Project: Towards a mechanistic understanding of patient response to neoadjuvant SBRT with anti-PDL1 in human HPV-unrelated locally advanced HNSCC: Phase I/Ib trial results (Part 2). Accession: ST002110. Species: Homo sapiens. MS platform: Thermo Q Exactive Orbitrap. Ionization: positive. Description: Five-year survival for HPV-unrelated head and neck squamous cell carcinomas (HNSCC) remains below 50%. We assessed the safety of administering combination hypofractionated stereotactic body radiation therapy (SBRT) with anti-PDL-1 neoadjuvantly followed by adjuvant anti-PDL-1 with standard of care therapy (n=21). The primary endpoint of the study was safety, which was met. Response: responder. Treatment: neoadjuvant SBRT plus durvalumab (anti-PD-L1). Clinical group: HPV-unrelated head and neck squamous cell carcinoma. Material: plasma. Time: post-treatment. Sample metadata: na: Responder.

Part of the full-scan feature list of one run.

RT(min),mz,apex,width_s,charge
3.14,256.263,2.7e3,6,-
3.14,139.087,2.6e3,12,-
3.14,229.199,2.6e3,6,-
3.14,783.068,2.4e3,6,-
3.14,226.159,2.4e3,9,-
3.14,333.334,2.3e3,5,-
3.14,192.138,2.2e3,10,-
3.14,566.321,2.1e3,7,-
3.14,226.035,2.1e3,17,-
3.14,179.064,1.9e3,4,-
3.14,129.102,1.6e3,8,-
3.14,290.074,1.5e3,4,-
3.14,733.556,1.5e3,7,-
3.14,753.052,1.4e3,4,-
3.15,105.953,6.2e4,6,-
3.15,187.126,3.1e3,10,-
3.15,299.110,2.4e3,7,-
3.15,285.334,1.6e3,11,-
3.15,272.258,1.6e3,7,-
3.15,856.582,1.5e3,6,-
3.15,185.007,1.5e3,4,-
3.16,79.990,6.8e3,4,-
3.16,116.107,5.5e3,6,-
3.16,380.209,5.5e3,3,-
3.16,202.109,4.0e3,7,-
3.17,70.048,1.6e3,10,-
3.17,224.988,1.4e3,8,-
3.18,100.063,2.0e4,4,-
3.18,482.404,1.4e3,5,-
3.19,160.074,4.3e3,8,-
3.19,362.305,4.0e3,3,-
3.19,252.174,2.1e3,34,-
3.20,600.280,8.2e3,12,1
3.20,544.327,3.7e3,7,-
3.20,774.597,2.0e3,8,-
3.20,184.133,1.6e3,5,-
3.20,182.018,1.4e3,6,-
3.20,104.107,8.6e3,2,-
3.20,558.295,7.9e3,7,-
3.20,72.068,7.2e3,4,-
3.20,117.066,5.4e3,6,-
3.20,82.048,4.9e3,9,-
3.20,394.352,1.4e3,4,-
3.21,310.310,7.9e3,3,-
3.21,288.633,2.4e3,5,-
3.22,87.055,3.2e3,15,-
3.22,178.159,1.3e3,7,-
3.23,140.082,8.4e4,2,-
3.23,179.093,2.7e4,6,-
3.23,98.071,1.5e4,5,-
3.23,71.060,1.3e4,2,-
3.23,138.066,1.1e4,5,-
3.23,135.079,5.9e3,12,-
3.23,148.087,5.5e3,13,-
3.23,137.082,5.4e3,11,-
3.23,126.066,3.2e3,7,-
3.23,197.103,2.9e3,11,-
3.23,155.118,2.6e3,22,-
3.23,121.023,2.1e3,9,-
3.23,96.064,1.8e3,10,-
3.23,149.095,1.8e3,6,-
3.23,141.066,1.6e3,5,-
3.23,87.100,1.4e3,4,-
3.23,227.015,1.4e3,7,-
3.25,610.309,2.5e3,10,-
3.25,109.022,1.6e3,5,-
3.25,139.050,1.5e3,9,-
3.25,144.113,1.4e3,3,-
3.25,727.567,1.2e3,3,-
3.26,105.953,4.8e4,3,-
3.26,799.668,2.3e3,11,-
3.26,133.063,1.5e3,5,-
3.26,112.519,2.5e3,19,-
3.26,226.159,1.5e3,7,-
3.27,71.060,1.4e4,3,-
3.27,179.064,2.0e3,16,-
3.28,140.011,1.7e3,7,-
3.29,81.045,9.1e4,4,-
3.29,99.055,2.6e4,3,-
3.29,100.063,1.8e4,3,-
3.29,98.071,8.8e3,4,-
3.29,100.039,4.7e3,2,-
3.29,167.999,1.7e3,5,-
3.29,85.067,1.5e3,4,-
3.30,180.138,1.1e3,4,-
3.31,725.556,1.2e4,11,-
3.31,762.591,1.2e4,8,-
3.31,834.598,1.1e4,6,-
3.31,768.552,1.0e4,10,-
3.31,813.683,8.6e3,5,-
3.31,465.318,7.4e3,4,-
3.31,213.983,5.5e3,15,-
3.31,176.952,4.2e3,14,-
3.31,460.363,3.8e3,3,-
3.31,837.618,3.7e3,3,-
3.31,602.277,3.6e3,8,-
3.31,796.618,3.2e3,9,-
3.31,833.649,3.2e3,7,-
3.31,199.180,3.2e3,8,-
3.31,231.928,3.1e3,8,-
3.31,138.995,3.1e3,24,-
3.31,754.535,3.1e3,5,-
3.31,790.621,3.0e3,12,-
3.31,809.649,2.5e3,4,-
3.31,297.279,2.4e3,4,-
3.31,658.238,2.3e3,10,-
3.31,746.603,2.2e3,3,-
3.31,129.958,1.9e3,20,-
3.31,751.573,1.9e3,6,-
3.31,631.803,1.9e3,13,-
3.31,198.185,1.8e3,6,-
3.31,783.068,1.8e3,5,-
3.31,727.565,1.6e3,3,-
3.31,229.199,1.5e3,6,-
3.31,563.428,3.0e3,4,-
3.31,152.047,2.5e3,6,-
3.31,443.334,2.2e3,20,-
3.31,198.017,1.3e3,5,-
3.32,217.979,8.0e3,16,-
3.32,110.522,2.9e3,21,-
3.32,224.011,2.7e3,22,-
3.32,792.550,2.5e3,11,-
3.32,782.060,2.1e3,6,-
3.32,144.113,1.5e3,4,-
3.32,480.308,1.5e3,6,-
3.33,103.955,1.8e5,25,-
3.33,100.076,3.0e4,27,-
3.33,236.998,1.6e4,11,-
3.33,217.104,9.5e3,10,-
3.33,162.907,6.3e3,6,-
3.33,172.956,5.7e3,17,-
3.33,198.862,5.0e3,7,-
3.33,840.522,4.6e3,8,-
3.33,790.534,3.7e3,5,-
3.33,824.554,3.5e3,8,-
3.33,231.251,2.8e3,26,-
3.33,835.664,2.8e3,10,-
3.33,91.504,2.7e3,7,-
3.33,106.001,2.6e3,8,-
3.33,125.107,2.6e3,22,-
3.33,184.112,2.1e3,18,-
3.33,208.891,2.1e3,4,-
3.33,70.048,2.1e3,6,-
3.33,636.758,2.1e3,4,-
3.33,550.629,1.9e3,3,-
3.33,109.022,1.8e3,10,-
3.33,98.961,1.8e3,5,-
3.33,482.324,1.8e3,8,-
3.33,834.649,1.7e3,5,-
3.33,185.988,1.7e3,7,-
3.33,526.347,1.6e3,3,-
3.33,816.586,1.6e3,3,-
3.33,468.419,1.5e3,9,-
3.33,145.127,1.5e3,2,-
3.34,838.509,7.9e3,4,1
3.34,158.964,6.0e3,15,-
3.34,796.075,4.9e3,8,-
3.34,429.372,4.4e3,6,-
3.34,723.540,4.2e3,11,-
3.34,793.557,4.2e3,5,-
3.34,866.538,3.9e3,6,1
3.34,258.980,3.3e3,8,-
3.34,757.621,3.2e3,9,-
3.34,216.923,3.2e3,9,-
3.34,730.593,2.9e3,11,-
3.34,862.508,2.5e3,10,-
3.34,750.542,2.4e3,6,-
3.34,753.589,2.3e3,9,-
3.34,864.518,2.1e3,6,-
3.34,261.130,2.0e3,6,-
3.34,196.017,1.5e3,10,-
3.35,118.086,4.3e4,72,-
3.35,107.967,7.9e3,7,-
3.35,79.990,6.8e3,3,-
3.35,203.933,5.9e3,7,-
3.35,140.904,5.9e3,11,-
3.35,148.993,5.9e3,7,-
3.35,130.533,3.5e3,12,-
3.35,164.143,2.8e3,7,-
3.35,766.536,2.3e3,11,-
3.35,495.327,1.8e3,8,-
3.35,161.914,1.3e3,4,-
3.36,124.087,3.4e5,48,1
3.36,81.045,1.6e5,2,1
3.36,80.948,1.6e5,11,-
3.36,113.071,1.1e5,4,1
3.36,140.082,9.1e4,2,1
3.36,121.974,5.7e4,12,-
3.36,99.055,5.1e4,2,-
3.36,82.945,5.0e4,10,-
3.36,163.098,3.8e4,2,-
3.36,95.060,3.3e4,4,-
3.36,90.977,3.2e4,13,-
3.36,98.071,2.5e4,2,-
3.36,179.093,2.5e4,5,1
3.36,122.071,2.2e4,4,-
3.36,71.060,1.7e4,2,-
3.36,366.373,1.6e4,5,1
3.36,166.097,1.6e4,28,-
3.36,138.066,1.6e4,4,-
